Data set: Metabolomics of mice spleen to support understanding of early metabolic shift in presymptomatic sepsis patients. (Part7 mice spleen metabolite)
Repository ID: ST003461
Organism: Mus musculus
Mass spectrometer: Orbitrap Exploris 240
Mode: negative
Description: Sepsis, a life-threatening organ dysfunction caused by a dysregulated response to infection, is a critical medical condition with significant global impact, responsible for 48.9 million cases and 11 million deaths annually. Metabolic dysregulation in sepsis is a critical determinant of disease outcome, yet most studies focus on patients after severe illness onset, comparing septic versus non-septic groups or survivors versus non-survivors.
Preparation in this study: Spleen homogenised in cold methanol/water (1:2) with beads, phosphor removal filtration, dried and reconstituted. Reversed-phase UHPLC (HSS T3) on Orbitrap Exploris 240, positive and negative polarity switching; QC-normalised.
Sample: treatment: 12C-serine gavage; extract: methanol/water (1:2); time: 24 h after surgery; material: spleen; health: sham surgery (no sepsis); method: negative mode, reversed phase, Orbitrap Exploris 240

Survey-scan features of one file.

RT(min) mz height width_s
6.70 364.188 8.5e4 3
6.70 102.933 5.5e4 5
6.71 128.878 2.1e5 97
6.71 172.868 2.0e5 62
6.71 123.902 9.1e4 24
6.71 786.895 4.1e4 3
6.73 170.871 2.7e5 106
6.73 210.867 4.2e4 22
6.74 121.029 1.1e5 4
6.74 405.251 9.8e4 3
6.74 155.897 3.8e4 36
6.75 183.848 2.1e5 56
6.75 452.238 9.3e4 3
6.75 401.241 7.5e4 2
6.75 374.221 5.0e4 3
6.75 165.844 3.6e4 20
6.76 243.135 8.2e4 3
6.76 320.162 7.5e4 3
6.76 207.012 6.1e4 3
6.77 207.837 2.5e5 16
6.77 422.078 2.2e5 3
6.77 412.049 1.8e5 3
6.77 660.279 1.2e5 3
6.77 399.261 1.1e5 3
6.77 161.850 1.1e5 16
6.77 307.130 8.2e4 2
6.77 402.021 8.0e4 3
6.77 133.907 7.0e4 7
6.77 213.873 6.4e4 15
6.77 240.872 5.8e4 16
6.77 197.808 4.6e4 9
6.77 345.143 4.4e4 3
6.78 245.887 6.2e4 20
6.78 187.873 4.6e4 16
6.78 195.811 4.1e4 11
6.78 136.872 3.7e4 41
6.79 205.840 2.2e5 16
6.79 185.845 1.4e5 30
6.79 157.872 1.4e5 64
6.79 138.907 1.3e5 105
6.79 209.834 7.7e4 9
6.79 235.858 7.0e4 19
6.79 344.219 5.0e4 3
6.79 513.255 4.8e4 5
6.79 185.884 4.0e4 31
6.80 197.890 1.3e5 52
6.80 233.861 1.0e5 24
6.80 163.847 8.4e4 19
6.80 129.867 8.1e4 16
6.80 270.971 6.7e4 27
6.80 318.799 4.1e4 44
6.80 174.865 4.0e4 41
6.81 328.224 2.9e5 3
6.81 293.114 1.5e5 3
6.81 442.217 6.5e4 3
6.81 210.884 4.4e4 25
6.81 214.926 3.7e4 90
6.81 143.865 3.6e4 5
6.83 271.065 5.6e4 3
6.84 377.081 1.9e5 5
6.84 391.149 1.6e5 3
6.84 314.209 1.2e5 3
6.84 330.204 9.9e4 3
6.84 445.068 9.1e4 3
6.84 331.036 7.8e4 3
6.84 377.042 7.1e4 3
6.84 133.907 7.0e4 3
6.84 413.131 6.5e4 3
6.84 367.013 6.3e4 3
6.84 102.934 5.4e4 5
6.84 563.124 4.0e4 3
6.85 345.143 1.9e5 3
6.85 379.081 9.0e4 3
6.85 420.083 8.8e4 3
6.85 425.027 8.6e4 3
6.85 435.056 7.6e4 3
6.85 490.066 7.4e4 3
6.85 236.979 6.3e4 5
6.85 376.073 5.8e4 3
6.85 523.011 5.1e4 3
6.86 624.268 2.4e5 3
6.86 300.193 9.2e4 3
6.86 692.255 8.8e4 3
6.86 357.214 7.9e4 6
6.86 115.921 7.4e4 15
6.86 673.313 6.6e4 3
6.86 578.262 5.9e4 3
6.86 614.239 5.4e4 3
6.86 301.914 4.2e4 3
6.87 340.224 7.4e4 3
6.88 293.885 6.0e4 16
6.89 673.819 9.5e4 4
6.89 350.151 8.5e4 3
6.89 316.801 6.2e4 9
6.90 545.252 1.9e5 3
6.90 243.890 1.5e5 57
6.90 357.128 1.5e5 3
6.90 289.141 1.5e5 3
6.90 219.863 9.1e4 42
6.90 243.135 8.8e4 3
6.90 198.114 4.6e4 3
6.90 102.934 4.3e4 4
6.92 562.268 1.3e5 3
6.92 456.063 8.7e4 2
6.92 223.902 7.7e4 25
6.92 133.907 7.5e4 5
6.92 488.066 5.4e4 3
6.92 372.214 4.0e4 7
6.94 358.198 3.7e4 3
6.95 748.848 2.3e5 4
6.95 274.166 6.8e4 3
6.95 131.071 4.7e4 7
6.95 102.934 4.5e4 4
6.96 384.175 1.7e5 3
6.96 333.178 7.1e4 3
6.96 316.187 4.0e4 3
6.97 245.097 3.0e5 3
6.97 449.254 1.7e5 3
6.97 476.273 1.6e5 3
6.97 413.277 7.0e4 2
6.97 510.313 4.0e4 3
6.97 819.324 3.8e4 3
6.98 272.162 9.4e4 3
6.98 386.155 7.2e4 3
6.99 410.227 1.2e5 3
6.99 431.128 8.0e4 3
6.99 441.157 7.0e4 3
6.99 498.330 6.7e4 3
7.00 378.217 2.4e5 3
7.00 872.957 1.9e5 3
7.00 171.066 1.8e5 3
7.00 405.236 1.7e5 3
7.00 442.165 8.8e4 3
7.00 478.215 6.5e4 3
7.00 401.223 6.0e4 3
7.00 196.025 5.2e4 3
7.00 127.076 4.3e4 3
7.01 350.151 9.3e4 3
7.01 199.044 6.2e4 3
7.03 244.985 2.4e5 4
7.03 180.989 1.3e5 4
7.04 734.850 9.3e4 3
7.04 376.224 6.1e4 5
7.04 102.934 4.6e4 6
7.04 243.124 3.9e4 3
7.05 274.112 7.3e4 3
7.05 133.907 6.8e4 9
7.05 334.036 6.4e4 3
7.05 324.007 5.0e4 3
7.05 157.087 4.1e4 3
7.05 241.054 3.7e4 3
7.07 182.989 7.3e4 7
7.07 514.325 6.5e4 4
7.07 487.306 5.4e4 3
7.08 441.309 1.3e5 2
7.08 285.080 5.9e4 3
7.09 596.291 5.8e4 3
7.09 356.255 5.8e4 3
7.10 261.134 1.3e5 3
7.10 227.093 1.2e5 3
7.10 230.986 8.4e4 3
7.11 197.963 1.3e5 124
7.12 102.934 4.4e4 5
7.13 199.887 4.4e4 15
7.15 213.015 4.5e4 5
7.16 372.214 7.5e4 2
7.16 152.978 6.1e4 71
7.17 575.342 3.0e5 3
7.17 548.323 2.8e5 3
7.17 571.329 1.8e5 3
7.17 512.346 1.6e5 3
7.17 558.351 1.4e5 3
7.18 155.874 2.2e5 64
7.18 239.093 1.4e5 3
7.18 435.173 5.7e4 3
7.18 376.224 5.5e4 3
7.18 556.720 3.7e4 64
7.19 201.889 1.7e5 27
7.19 148.879 1.4e5 23
7.19 157.899 9.6e4 26
7.19 279.906 8.6e4 23
7.19 223.902 7.7e4 13
7.19 228.846 7.4e4 14
7.19 214.867 5.6e4 15
7.19 123.878 5.5e4 19
7.20 203.886 1.3e5 21
7.20 133.907 6.9e4 9
7.20 159.897 6.1e4 23
7.20 230.843 4.9e4 17
7.21 224.895 1.5e5 42
7.21 238.875 1.4e5 42
7.21 226.900 4.0e4 23
7.21 159.869 4.0e4 40
7.21 102.957 3.6e4 63
7.23 211.098 1.4e5 3
7.25 183.005 1.1e5 3
7.25 102.933 5.2e4 7
7.26 611.414 2.4e5 3
7.26 301.932 8.8e4 3
7.26 249.032 5.9e4 3
7.27 299.935 2.0e5 3
7.28 332.020 1.3e5 3
7.28 329.927 1.0e5 3
7.28 321.991 9.2e4 3
7.28 209.079 7.4e4 3
7.28 125.097 7.1e4 3
7.28 299.096 5.3e4 3
7.28 102.933 5.0e4 6
7.28 318.041 3.9e4 3
7.29 339.956 1.9e5 3
7.29 223.028 9.5e4 3
7.30 133.907 7.1e4 6
7.30 150.876 4.4e4 23
7.31 586.818 3.7e4 34
7.32 348.051 2.3e5 3
7.32 338.023 1.6e5 3
7.32 362.031 8.2e4 3
7.32 327.994 6.2e4 3
7.32 178.880 5.3e4 20
7.32 340.019 4.6e4 3
7.33 470.249 5.7e4 3
7.33 392.232 5.4e4 3
7.33 402.261 5.4e4 3
7.33 102.934 5.0e4 5
7.34 145.087 4.5e4 3
7.36 214.145 1.2e5 3
7.38 253.192 2.3e5 3
7.38 357.197 1.3e5 3
7.39 236.096 1.9e5 3
7.39 255.062 8.6e4 3
7.39 371.255 3.8e4 4
7.40 684.413 2.5e5 3
7.40 223.028 1.6e5 3
7.40 385.961 1.4e5 3
7.41 287.198 1.7e5 3
7.41 491.301 1.4e5 3
7.41 518.320 1.1e5 3
7.41 185.082 8.4e4 5
7.41 112.989 4.1e4 5
7.42 554.393 2.4e5 3
7.42 501.330 1.5e5 3
7.42 455.324 8.6e4 3
7.42 514.307 4.3e4 2
7.43 210.077 6.1e4 3
7.46 299.027 4.1e4 5
7.47 152.035 4.3e4 3
7.48 569.317 1.8e5 3
7.49 165.979 1.6e5 3
7.49 159.103 3.6e4 3
7.50 201.113 2.8e5 3
7.51 168.103 6.5e4 3
7.53 185.118 6.5e4 3
7.53 269.085 5.9e4 3
7.54 188.951 7.6e4 3
7.55 228.160 2.0e5 3
7.55 294.066 6.2e4 4
7.58 417.213 6.4e4 4
7.58 133.907 6.1e4 11
7.58 530.792 4.3e4 50
7.59 250.976 2.5e5 3
7.59 134.987 1.5e5 3
7.59 345.155 8.2e4 3
7.59 152.035 6.9e4 3
7.59 287.150 4.9e4 5
7.63 309.101 2.5e5 4
7.63 221.082 7.1e4 3
7.63 102.934 5.9e4 16
7.64 682.401 1.8e5 3
7.64 604.385 7.7e4 3
7.64 239.129 4.0e4 5
7.65 631.404 9.2e4 3
7.68 215.129 2.7e5 3
7.68 299.198 2.1e5 3
7.68 431.229 1.3e5 3
7.68 403.954 8.2e4 9
7.68 413.191 5.2e4 4
7.71 622.707 6.3e4 54
7.71 369.228 3.9e4 6
7.72 387.099 2.2e5 3
7.72 199.134 1.0e5 3
7.72 433.104 9.2e4 3
7.72 377.070 7.2e4 3
7.72 173.118 6.2e4 3
7.72 426.829 4.5e4 21
7.73 297.047 1.7e5 3
7.73 281.027 1.5e5 3
7.75 416.207 1.2e5 3
7.75 426.968 8.7e4 3
7.75 329.234 5.1e4 5
7.75 174.926 4.3e4 12
7.76 398.887 3.8e4 40
7.77 327.164 6.2e4 3
7.79 253.145 8.4e4 3
7.79 384.935 6.1e4 67
7.79 598.854 5.2e4 77
7.79 452.923 5.2e4 55
7.80 101.981 6.6e4 84
7.81 145.927 3.7e4 7
7.82 427.990 6.1e4 3
7.82 371.958 6.1e4 3
7.82 173.118 4.5e4 3
7.82 395.892 3.9e4 7
7.83 396.960 2.2e5 3
7.83 381.987 1.5e5 3
7.83 451.970 8.4e4 3
7.83 690.750 4.5e4 38
7.84 362.941 5.2e4 82
7.85 229.145 8.3e4 3
7.85 223.902 8.1e4 22
7.85 312.836 5.5e4 9
7.85 355.158 5.3e4 5
7.85 175.962 4.9e4 16
7.85 284.878 4.0e4 22
7.85 165.894 3.6e4 12
7.85 174.951 3.6e4 6
7.86 102.934 6.8e4 24
7.87 411.881 5.9e4 45
7.88 476.830 7.0e4 7
7.89 315.181 9.0e4 3
7.91 488.238 1.7e5 3
7.92 341.179 5.6e4 4
7.92 198.932 5.6e4 75
7.93 610.810 5.5e4 46
7.94 410.812 3.9e4 24
7.94 225.799 3.7e4 9
7.95 219.951 8.0e4 18
7.95 517.779 3.9e4 29
7.96 428.070 2.3e5 3
7.96 239.067 7.9e4 5
7.96 407.169 6.8e4 4
7.96 496.790 3.8e4 47
7.97 438.099 2.0e5 3
7.97 418.041 1.2e5 3
7.97 747.692 5.7e4 21
7.97 184.890 3.6e4 5
7.98 686.752 9.8e4 34
7.98 223.901 9.0e4 10
7.98 497.850 4.6e4 52
7.99 435.206 8.9e4 3
7.99 604.793 4.2e4 27
7.99 251.915 3.7e4 13
7.99 100.953 3.7e4 5
8.00 206.855 5.2e4 6
8.02 239.129 3.0e5 3
8.02 316.948 1.2e5 81
8.02 195.139 8.2e4 3
8.02 473.996 5.3e4 9
8.02 416.077 5.0e4 3
8.02 793.691 3.7e4 7
8.03 331.249 2.7e5 3
8.03 462.889 9.4e4 30
8.03 130.984 3.7e4 46
8.04 419.959 6.4e4 3
8.04 624.754 4.0e4 48
8.04 678.797 3.6e4 39
8.05 243.160 1.7e5 3
8.05 194.082 7.9e4 3
8.05 406.862 4.2e4 25
8.06 219.951 8.8e4 21
8.06 688.753 6.0e4 24
8.06 160.976 5.0e4 14
8.06 403.850 4.2e4 14
8.08 601.762 7.3e4 75
8.08 646.189 6.3e4 3
8.08 658.173 5.9e4 3
8.08 250.884 5.0e4 61
8.09 601.324 8.4e4 3
8.09 682.150 6.1e4 3
8.09 278.890 4.4e4 173
8.10 380.015 2.7e5 3
8.10 115.921 1.7e5 95
8.10 334.010 1.3e5 3
8.10 362.049 9.3e4 3
8.10 121.905 8.3e4 16
8.10 385.163 6.0e4 9
8.10 142.929 4.5e4 28
8.10 165.894 4.3e4 7
8.10 202.929 4.2e4 36
8.11 344.038 1.5e5 4
8.11 227.165 1.2e5 3
8.11 223.901 9.3e4 13
8.11 394.085 8.8e4 3
8.11 376.065 5.3e4 3
8.11 175.942 5.0e4 43
8.11 404.114 4.7e4 3
8.12 304.908 1.1e5 173
8.12 346.054 5.4e4 3
8.14 541.824 4.1e4 69
8.15 410.812 4.6e4 38
8.15 624.707 4.3e4 55
8.15 451.808 4.1e4 12
8.16 242.888 8.6e4 46
8.16 358.841 5.3e4 31
8.16 126.874 4.3e4 49
8.17 178.911 5.4e4 47
8.17 324.835 4.4e4 204
8.17 556.817 3.9e4 50
8.18 654.804 4.0e4 6
8.19 402.867 4.6e4 43
8.19 464.803 4.4e4 103
